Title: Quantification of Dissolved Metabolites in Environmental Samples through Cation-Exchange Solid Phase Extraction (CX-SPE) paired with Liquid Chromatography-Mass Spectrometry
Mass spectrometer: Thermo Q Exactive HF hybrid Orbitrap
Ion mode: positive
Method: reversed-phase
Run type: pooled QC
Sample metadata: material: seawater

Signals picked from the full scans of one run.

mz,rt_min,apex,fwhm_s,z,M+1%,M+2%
183.989,6.40,8.0e4,8,-,-,-
202.217,6.40,7.3e4,3,-,-,-
152.995,6.41,2.0e5,244,-,-,-
177.091,6.41,9.8e4,3,-,-,-
167.549,6.41,2.3e5,9,-,-,-
125.038,6.41,2.0e5,228,-,-,-
182.033,6.41,8.4e4,94,-,-,-
356.132,6.41,7.5e4,3,-,-,-
140.015,6.41,7.1e4,69,-,-,-
186.179,6.41,5.9e4,2,-,-,-
111.522,6.41,5.5e4,13,-,-,-
109.023,6.42,2.8e5,201,-,-,-
184.817,6.42,2.2e5,2,-,-,-
209.077,6.42,1.6e5,16,-,-,-
205.086,6.42,8.1e4,3,-,-,-
268.882,6.42,5.7e4,83,-,-,-
113.036,6.42,1.3e5,6,-,-,-
178.991,6.42,8.7e4,141,-,-,-
283.275,6.42,8.2e4,4,-,-,-
111.538,6.42,6.0e4,8,-,-,-
167.143,6.42,5.8e4,3,-,-,-
111.541,6.43,3.4e5,19,-,-,-
158.981,6.43,1.4e5,166,-,-,-
223.036,6.43,1.2e5,4,-,-,-
209.987,6.43,1.1e5,35,-,-,-
170.096,6.43,7.6e4,192,-,-,-
103.532,6.43,6.4e4,20,-,-,-
389.314,6.43,5.7e4,2,-,-,-
247.178,6.43,4.0e5,4,1,16,-
183.525,6.43,3.1e5,3,-,-,-
101.985,6.43,1.6e5,219,-,-,-
91.028,6.43,1.5e5,2,-,-,-
223.035,6.43,1.4e5,4,-,-,-
195.994,6.43,1.1e5,101,-,-,-
114.039,6.43,1.0e5,10,-,-,-
173.916,6.43,5.5e4,22,-,-,-
199.988,6.44,4.2e5,13,-,-,-
193.615,6.44,2.8e5,3,-,-,-
102.092,6.44,1.9e5,6,-,-,-
309.149,6.44,1.5e5,4,-,-,-
165.113,6.44,8.8e4,2,-,-,-
185.023,6.44,2.6e5,361,-,-,-
156.991,6.44,1.6e5,76,-,-,-
94.546,6.44,1.4e5,5,-,-,-
106.029,6.44,9.4e4,101,-,-,-
350.175,6.44,8.7e4,5,-,-,-
158.986,6.44,7.9e4,151,-,-,-
266.885,6.44,5.9e4,112,-,-,-
94.547,6.45,8.0e4,11,-,-,-
155.991,6.45,8.0e4,226,-,-,-
110.522,6.46,3.8e5,230,-,-,-
192.976,6.46,2.3e5,261,-,-,-
157.029,6.46,1.9e5,129,-,-,-
171.035,6.46,3.7e5,225,-,-,-
180.575,6.46,5.6e4,4,-,-,-
199.030,6.47,4.4e5,225,-,-,-
194.975,6.47,1.5e5,263,-,-,-
190.979,6.48,3.8e5,263,-,-,-
98.995,6.48,1.4e5,253,-,-,-
234.170,6.48,1.2e5,3,-,-,-
110.519,6.48,7.8e4,45,-,-,-
251.070,6.49,5.8e4,3,-,-,-
356.186,6.49,2.2e5,10,1,24,-
102.041,6.49,1.0e5,19,-,-,-
254.081,6.50,5.8e4,3,-,-,-
240.069,6.51,6.9e4,10,-,-,-
151.075,6.51,5.6e4,7,-,-,-
102.092,6.51,1.6e5,3,-,-,-
189.091,6.51,1.3e5,3,-,-,-
271.097,6.51,8.4e4,3,-,-,-
253.086,6.51,7.8e4,3,-,-,-
163.075,6.52,1.8e5,4,-,-,-
165.091,6.52,1.5e5,4,-,-,-
215.070,6.53,6.0e4,35,-,-,-
273.058,6.54,6.9e4,3,-,-,-
204.102,6.56,9.7e4,3,-,-,-
102.092,6.57,1.4e5,3,-,-,-
438.083,6.57,1.1e5,14,-,-,-
111.021,6.58,3.9e5,18,-,-,-
330.264,6.58,7.7e4,2,-,-,-
183.989,6.58,7.3e4,5,-,-,-
227.107,6.58,1.1e5,3,-,-,-
124.041,6.59,1.6e5,241,-,-,-
124.044,6.59,6.1e4,74,-,-,-
188.564,6.59,4.3e5,12,-,-,-
382.057,6.60,6.8e4,13,-,-,-
230.085,6.61,2.1e5,4,-,-,-
102.092,6.61,1.4e5,2,-,-,-
196.059,6.61,9.0e4,3,-,-,-
159.081,6.61,8.4e4,4,-,-,-
193.068,6.63,6.5e4,4,-,-,-
175.075,6.63,5.7e4,7,-,-,-
173.165,6.64,2.5e5,3,-,-,-
152.036,6.64,9.0e4,387,-,-,-
180.138,6.65,1.2e5,6,-,-,-
176.107,6.66,9.8e4,6,-,-,-
209.100,6.67,1.1e5,4,-,-,-
183.989,6.67,8.4e4,7,-,-,-
200.165,6.67,6.2e4,9,-,-,-
102.092,6.68,1.5e5,4,-,-,-
